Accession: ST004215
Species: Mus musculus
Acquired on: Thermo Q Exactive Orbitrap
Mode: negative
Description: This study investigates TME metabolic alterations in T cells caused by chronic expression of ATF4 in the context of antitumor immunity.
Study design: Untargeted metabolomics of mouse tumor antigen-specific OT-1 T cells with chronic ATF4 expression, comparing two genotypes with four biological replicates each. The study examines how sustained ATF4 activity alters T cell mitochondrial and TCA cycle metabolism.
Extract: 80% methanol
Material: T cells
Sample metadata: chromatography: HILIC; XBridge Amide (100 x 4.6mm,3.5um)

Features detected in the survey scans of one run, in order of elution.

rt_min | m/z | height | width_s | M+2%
17.04 | 200.093 | 4.6e4 | 517 | -
17.04 | 209.081 | 3.9e4 | 36 | -
17.04 | 119.039 | 3.2e4 | 31 | -
17.04 | 130.072 | 3.0e4 | 10 | -
17.07 | 625.709 | 3.8e4 | 16 | -
17.09 | 89.047 | 1.5e5 | 28 | -
17.09 | 152.046 | 2.1e4 | 62 | -
17.12 | 128.041 | 3.1e4 | 19 | -
17.15 | 127.001 | 4.7e4 | 7 | -
17.15 | 89.114 | 3.5e4 | 12 | -
17.15 | 154.051 | 2.9e4 | 81 | -
17.15 | 131.054 | 2.9e4 | 62 | -
17.15 | 94.972 | 2.5e4 | 237 | -
17.15 | 207.089 | 2.3e4 | 50 | -
17.15 | 195.114 | 2.3e4 | 282 | -
17.15 | 199.097 | 2.2e4 | 194 | -
17.15 | 124.051 | 2.2e4 | 100 | -
17.18 | 156.998 | 4.2e4 | 22 | -
17.21 | 145.098 | 4.1e5 | 73 | -
17.21 | 134.047 | 2.0e5 | 224 | -
17.21 | 89.048 | 1.3e5 | 26 | -
17.21 | 112.023 | 3.1e4 | 62 | -
17.21 | 116.106 | 3.0e4 | 41 | -
17.21 | 129.051 | 2.8e4 | 36 | -
17.24 | 130.083 | 2.1e5 | 60 | -
17.24 | 130.243 | 1.3e5 | 26 | -
17.24 | 116.068 | 8.2e4 | 61 | -
17.24 | 119.030 | 3.3e4 | 24 | -
17.24 | 116.038 | 2.6e4 | 88 | -
17.24 | 151.023 | 2.6e4 | 66 | -
17.24 | 131.066 | 2.4e4 | 35 | -
17.24 | 164.065 | 2.2e4 | 21 | -
17.24 | 211.072 | 2.1e4 | 73 | -
17.27 | 130.051 | 3.2e5 | 66 | -
17.27 | 89.002 | 1.6e5 | 17 | -
17.27 | 163.040 | 4.1e4 | 234 | -
17.27 | 125.001 | 3.5e4 | 130 | -
17.27 | 118.076 | 2.8e4 | 66 | -
17.30 | 129.061 | 3.3e4 | 47 | -
17.30 | 164.035 | 3.2e4 | 294 | -
17.30 | 179.083 | 2.7e4 | 112 | -
17.30 | 178.051 | 2.5e4 | 154 | -
17.32 | 233.154 | 3.4e4 | 61 | -
17.35 | 94.981 | 1.9e5 | 390 | -
17.35 | 89.034 | 9.9e4 | 9 | -
17.35 | 130.104 | 5.2e4 | 23 | -
17.35 | 213.124 | 4.8e4 | 131 | -
17.35 | 118.030 | 2.1e4 | 66 | -
17.35 | 134.018 | 2.1e4 | 28 | -
17.38 | 131.035 | 1.8e5 | 19 | -
17.38 | 159.066 | 5.6e4 | 367 | -
17.38 | 146.025 | 4.6e4 | 121 | -
17.38 | 156.998 | 4.5e4 | 54 | -
17.38 | 119.039 | 3.6e4 | 33 | -
17.38 | 154.087 | 3.6e4 | 28 | -
17.38 | 307.151 | 2.9e4 | 40 | -
17.38 | 164.079 | 2.2e4 | 14 | -
17.41 | 89.015 | 9.4e4 | 16 | -
17.41 | 89.034 | 8.8e4 | 14 | -
17.41 | 130.069 | 5.2e4 | 10 | -
17.41 | 167.035 | 3.7e4 | 351 | -
17.41 | 77.016 | 3.0e4 | 85 | -
17.44 | 149.028 | 4.1e5 | 464 | -
17.47 | 130.128 | 9.2e4 | 40 | -
17.47 | 191.056 | 8.1e4 | 521 | -
17.47 | 173.082 | 5.4e4 | 476 | -
17.50 | 89.047 | 1.5e5 | 14 | -
17.50 | 132.091 | 1.1e5 | 19 | -
17.53 | 89.001 | 1.1e5 | 17 | -
17.53 | 232.082 | 2.2e4 | 92 | -
17.56 | 111.020 | 4.4e5 | 184 | -
17.56 | 89.048 | 1.4e5 | 12 | -
17.56 | 150.040 | 3.7e4 | 73 | -
17.59 | 120.038 | 2.3e5 | 26 | -
17.59 | 130.243 | 1.2e5 | 10 | -
17.59 | 130.048 | 8.7e4 | 73 | -
17.59 | 241.119 | 3.1e4 | 143 | -
17.59 | 149.025 | 2.6e4 | 105 | -
17.59 | 144.030 | 2.6e4 | 242 | -
17.59 | 257.162 | 2.3e4 | 78 | -
17.61 | 89.113 | 1.9e5 | 9 | -
17.61 | 129.933 | 8.0e4 | 22 | -
17.64 | 88.936 | 1.5e5 | 9 | -
17.64 | 130.095 | 4.7e4 | 142 | -
17.67 | 116.068 | 8.0e4 | 52 | -
17.67 | 225.088 | 4.4e4 | 366 | -
17.67 | 146.082 | 3.1e4 | 31 | -
17.67 | 89.043 | 2.5e4 | 31 | -
17.67 | 154.928 | 2.4e4 | 55 | -
17.67 | 195.077 | 2.3e4 | 19 | -
17.70 | 89.113 | 9.3e4 | 10 | -
17.70 | 151.040 | 9.1e4 | 470 | -
17.70 | 130.126 | 6.8e4 | 9 | -
17.70 | 130.244 | 4.9e4 | 12 | -
17.70 | 186.114 | 4.3e4 | 130 | -
17.70 | 187.134 | 2.9e4 | 221 | -
17.73 | 89.047 | 1.2e5 | 9 | -
17.73 | 186.077 | 5.3e4 | 190 | -
17.73 | 166.059 | 3.8e4 | 16 | -
17.73 | 76.012 | 2.6e4 | 59 | -
17.73 | 129.067 | 2.1e4 | 83 | -
17.76 | 89.015 | 9.1e4 | 35 | -
17.76 | 91.031 | 5.4e4 | 16 | -
17.76 | 130.071 | 5.1e4 | 22 | -
17.79 | 130.083 | 2.1e5 | 45 | -
17.79 | 243.083 | 5.2e4 | 59 | -
17.79 | 127.001 | 4.8e4 | 38 | -
17.79 | 119.031 | 3.8e4 | 40 | -
17.79 | 141.011 | 3.5e4 | 88 | -
17.79 | 128.030 | 3.1e4 | 125 | -
17.79 | 131.066 | 3.0e4 | 16 | -
17.79 | 141.012 | 2.1e4 | 12 | -
17.82 | 89.113 | 2.5e5 | 14 | -
17.82 | 89.047 | 1.5e5 | 17 | -
17.82 | 130.243 | 1.3e5 | 14 | -
17.82 | 129.931 | 1.0e5 | 24 | -
17.82 | 115.940 | 4.0e4 | 19 | -
17.82 | 116.078 | 3.1e4 | 40 | -
17.82 | 260.112 | 2.8e4 | 43 | -
17.82 | 340.057 | 2.3e4 | 36 | -
17.84 | 187.098 | 6.1e4 | 455 | -
17.84 | 137.996 | 2.9e4 | 36 | -
17.84 | 72.993 | 2.9e4 | 116 | -
17.84 | 225.124 | 2.7e4 | 73 | -
17.87 | 89.014 | 5.8e4 | 7 | -
17.87 | 99.009 | 3.5e4 | 78 | -
17.87 | 141.023 | 3.4e4 | 41 | -
17.87 | 132.057 | 2.5e4 | 104 | -
17.93 | 170.046 | 2.3e4 | 26 | -
17.96 | 130.083 | 1.6e5 | 12 | -
17.96 | 132.946 | 1.1e5 | 425 | -
17.96 | 90.031 | 2.7e4 | 7 | -
17.96 | 126.936 | 2.3e4 | 33 | -
17.99 | 218.035 | 3.9e4 | 66 | -
17.99 | 128.040 | 2.9e4 | 47 | -
17.99 | 228.064 | 2.8e4 | 132 | -
17.99 | 141.011 | 2.6e4 | 14 | -
18.02 | 89.034 | 7.4e4 | 17 | -
18.05 | 120.038 | 2.2e5 | 31 | -
18.05 | 89.113 | 1.5e5 | 14 | -
18.07 | 168.043 | 2.0e5 | 86 | -
18.07 | 71.014 | 6.9e4 | 461 | -
18.07 | 128.042 | 2.7e4 | 9 | -
18.10 | 89.047 | 1.3e5 | 21 | -
18.10 | 119.039 | 3.6e4 | 19 | -
18.10 | 158.046 | 3.4e4 | 173 | -
18.10 | 131.076 | 2.8e4 | 33 | -
18.10 | 278.929 | 2.1e4 | 40 | -
18.13 | 131.084 | 7.9e4 | 80 | -
18.16 | 89.002 | 1.5e5 | 31 | -
18.19 | 119.039 | 3.5e4 | 10 | -
18.22 | 89.022 | 3.3e5 | 35 | -
18.22 | 130.082 | 1.7e5 | 23 | -
18.22 | 89.048 | 1.6e5 | 9 | -
18.22 | 129.019 | 1.4e5 | 61 | -
18.22 | 143.083 | 2.8e4 | 22 | -
18.28 | 89.113 | 2.2e5 | 14 | -
18.28 | 89.002 | 1.5e5 | 16 | -
18.28 | 116.067 | 6.9e4 | 33 | -
18.28 | 108.902 | 2.6e4 | 149 | -
18.28 | 94.030 | 2.4e4 | 220 | -
18.31 | 156.998 | 4.7e4 | 10 | -
18.31 | 129.062 | 2.7e4 | 14 | -
18.33 | 130.104 | 4.8e4 | 57 | -
18.33 | 131.076 | 2.9e4 | 12 | -
18.33 | 141.022 | 2.8e4 | 29 | -
18.36 | 143.046 | 3.1e4 | 80 | -
18.36 | 77.016 | 2.6e4 | 24 | -
18.39 | 119.030 | 3.9e4 | 19 | -
18.39 | 190.108 | 2.5e4 | 178 | -
18.42 | 141.011 | 3.2e4 | 71 | -
18.42 | 78.035 | 2.8e4 | 41 | -
18.48 | 120.038 | 1.9e5 | 7 | -
18.48 | 152.047 | 2.2e4 | 109 | -
18.51 | 114.056 | 4.9e5 | 104 | -
18.51 | 130.128 | 6.8e4 | 23 | -
18.51 | 119.039 | 3.7e4 | 9 | -
18.51 | 158.970 | 2.4e4 | 152 | -
18.54 | 156.997 | 4.2e4 | 19 | -
18.54 | 130.096 | 3.8e4 | 22 | -
18.54 | 131.066 | 3.1e4 | 29 | -
18.56 | 60.018 | 4.2e4 | 10 | -
18.59 | 130.082 | 1.7e5 | 28 | -
18.59 | 89.034 | 1.3e5 | 7 | -
18.59 | 89.014 | 6.5e4 | 7 | -
18.59 | 130.104 | 5.7e4 | 31 | -
18.59 | 194.906 | 3.5e4 | 109 | -
18.59 | 116.086 | 2.4e4 | 104 | -
18.59 | 212.091 | 2.2e4 | 31 | -
18.59 | 154.928 | 2.1e4 | 69 | -
18.62 | 119.040 | 4.1e4 | 28 | -
18.62 | 131.077 | 3.3e4 | 14 | -
18.62 | 128.040 | 2.9e4 | 97 | -
18.62 | 116.038 | 2.3e4 | 123 | -
18.65 | 102.020 | 3.8e5 | 106 | -
18.68 | 89.022 | 3.4e5 | 24 | -
18.68 | 89.113 | 3.2e5 | 19 | -
18.68 | 89.015 | 1.0e5 | 17 | -
18.68 | 89.035 | 7.9e4 | 19 | -
18.68 | 130.070 | 4.2e4 | 50 | -
